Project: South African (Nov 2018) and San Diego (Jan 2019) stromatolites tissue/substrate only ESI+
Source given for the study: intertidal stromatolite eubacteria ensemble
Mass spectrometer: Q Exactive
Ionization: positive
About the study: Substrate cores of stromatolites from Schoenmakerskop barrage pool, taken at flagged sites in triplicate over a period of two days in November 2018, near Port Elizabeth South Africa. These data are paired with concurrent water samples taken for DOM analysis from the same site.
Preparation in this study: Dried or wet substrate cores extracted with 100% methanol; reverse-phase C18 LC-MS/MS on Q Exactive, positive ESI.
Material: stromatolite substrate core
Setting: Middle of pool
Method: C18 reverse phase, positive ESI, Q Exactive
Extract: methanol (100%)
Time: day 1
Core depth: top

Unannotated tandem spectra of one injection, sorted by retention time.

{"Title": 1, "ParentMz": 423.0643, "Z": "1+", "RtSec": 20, "moz": [80.9482,165.0009,185.0420,203.0527,365.1057], "abundance": [8.7,3.1,14.3,30.0,100.0]}

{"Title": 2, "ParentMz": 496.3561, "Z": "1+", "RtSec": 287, "moz": [86.0969,124.9998,144.1018,184.0734,236.1494,478.3540,496.3633], "abundance": [7.7,4.3,4.1,100.0,22.2,6.3,50.8]}

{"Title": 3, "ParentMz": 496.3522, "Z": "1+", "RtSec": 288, "moz": [86.0965,125.0000,144.1020,184.0734,236.1493,478.3511], "abundance": [10.1,4.2,3.3,100.0,17.5,6.7]}

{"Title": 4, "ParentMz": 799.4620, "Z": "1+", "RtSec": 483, "moz": [188.0684,297.1219,311.1373,369.1428,436.2222,467.2885,482.2278,539.3107,629.2953,799.4621], "abundance": [4.1,5.0,6.0,14.6,3.2,4.3,9.0,3.7,10.6,100.0]}

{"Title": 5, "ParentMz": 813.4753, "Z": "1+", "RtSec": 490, "moz": [188.0676,311.1375,313.2750,369.1791,397.1737,467.2900,495.2834,510.2570,657.3328,813.4771], "abundance": [6.6,13.4,6.8,5.2,16.1,5.3,5.4,9.9,10.5,100.0]}

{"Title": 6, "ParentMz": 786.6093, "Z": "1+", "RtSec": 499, "moz": [86.0967,125.0000,184.0735,699.5598,786.6197], "abundance": [12.1,5.4,100.0,9.2,10.3]}

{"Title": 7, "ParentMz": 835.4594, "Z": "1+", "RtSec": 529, "moz": [79.0049,79.9999,81.0705,240.9826,489.2483,519.2945,745.5157,767.4704], "abundance": [4.9,5.0,6.4,5.3,26.1,10.2,6.6,100.0]}

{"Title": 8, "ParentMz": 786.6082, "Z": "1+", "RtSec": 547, "moz": [86.0965,124.9998,184.0734,699.5539,712.5777,786.6063], "abundance": [9.4,6.2,100.0,20.3,4.1,11.4]}

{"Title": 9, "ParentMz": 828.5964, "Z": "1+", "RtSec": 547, "moz": [113.0596,347.2195,587.4278,741.5273,769.5222,828.5999], "abundance": [4.7,35.4,4.4,100.0,4.3,12.5]}

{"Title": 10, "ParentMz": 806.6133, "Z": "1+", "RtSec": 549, "moz": [144.1019,162.1122,236.1493,289.2156,482.3800,500.3952,506.3502,524.3580,788.6035], "abundance": [9.8,3.9,74.2,3.9,9.1,14.9,11.9,28.5,100.0]}

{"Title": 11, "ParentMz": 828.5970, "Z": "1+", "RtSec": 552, "moz": [113.0599,347.2197,459.2715,522.7357,587.4263,725.5152,741.5281,769.5261,828.5967], "abundance": [3.1,22.6,8.8,3.2,7.0,4.2,100.0,4.1,14.6]}

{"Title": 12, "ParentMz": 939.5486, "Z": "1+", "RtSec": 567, "moz": [497.1826,556.1957,569.2047,587.2153,629.2252], "abundance": [13.3,100.0,6.7,3.0,63.8]}

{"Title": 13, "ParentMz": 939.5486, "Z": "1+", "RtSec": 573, "moz": [497.1817,556.1954,569.2052,629.2245], "abundance": [16.2,100.0,8.1,67.1]}

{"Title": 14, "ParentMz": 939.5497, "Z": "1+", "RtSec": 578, "moz": [497.1829,556.1959,569.2051,629.2250,661.2503], "abundance": [15.5,100.0,7.0,62.8,5.6]}

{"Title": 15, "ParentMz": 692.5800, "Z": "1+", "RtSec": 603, "moz": [111.9674,605.4174,605.5114,618.5430,692.5781], "abundance": [3.5,8.1,100.0,47.4,51.9]}

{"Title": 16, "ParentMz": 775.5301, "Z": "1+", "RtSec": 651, "moz": [123.1168,156.9863,259.0794,420.3406,497.3060,519.2935,563.8447,690.8011,698.1511,775.5325], "abundance": [5.4,4.9,5.2,5.6,16.5,10.9,5.5,5.1,5.1,100.0]}

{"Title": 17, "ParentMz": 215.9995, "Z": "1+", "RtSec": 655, "moz": [87.9771,173.9887], "abundance": [100.0,63.2]}

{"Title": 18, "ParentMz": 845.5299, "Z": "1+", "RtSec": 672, "moz": [139.0060,474.4253,494.6570,497.3065,521.3057,523.7532,678.6718,777.5496], "abundance": [4.1,4.5,4.4,14.7,7.9,5.6,4.6,100.0]}

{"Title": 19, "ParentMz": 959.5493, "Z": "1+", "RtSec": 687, "moz": [161.9982,190.0543,227.8978,527.2020,545.2168,577.2430,621.2335,649.2267,718.6872,927.5238], "abundance": [7.0,6.3,7.2,6.2,47.5,20.6,100.0,32.3,8.8,33.7]}

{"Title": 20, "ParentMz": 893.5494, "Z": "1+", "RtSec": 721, "moz": [481.1877,482.1903,510.2041,539.2415,614.2382,615.2421,893.5534], "abundance": [6.6,10.0,3.5,100.0,11.2,25.8,8.2]}

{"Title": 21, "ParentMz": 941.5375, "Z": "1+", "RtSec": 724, "moz": [488.7940,527.2050,559.2308,581.2372,603.2277,631.2188,663.2504,859.5388,881.5161,941.5341], "abundance": [3.9,100.0,24.1,28.8,4.5,8.5,5.9,9.3,10.8,10.8]}

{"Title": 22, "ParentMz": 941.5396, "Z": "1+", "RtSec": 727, "moz": [527.1259,527.2051,527.2811,559.2308,581.2388,603.2191,631.2191,663.2380,881.5236,941.5355], "abundance": [5.5,100.0,6.7,17.6,31.1,6.5,6.0,5.6,14.6,11.2]}

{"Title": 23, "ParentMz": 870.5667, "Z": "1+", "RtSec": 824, "moz": [459.2170,460.2237,519.2383,520.2474,531.2398,533.2548,548.2776,591.2593,592.2670,870.5661], "abundance": [58.6,25.8,49.6,20.7,48.5,46.5,17.6,24.1,50.3,100.0]}

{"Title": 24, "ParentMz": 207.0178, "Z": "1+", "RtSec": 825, "moz": [115.9642,116.9719,133.9747,148.0869,156.9908,165.1135,165.9910,184.0015], "abundance": [100.0,6.0,22.2,3.6,4.8,5.2,8.8,11.9]}
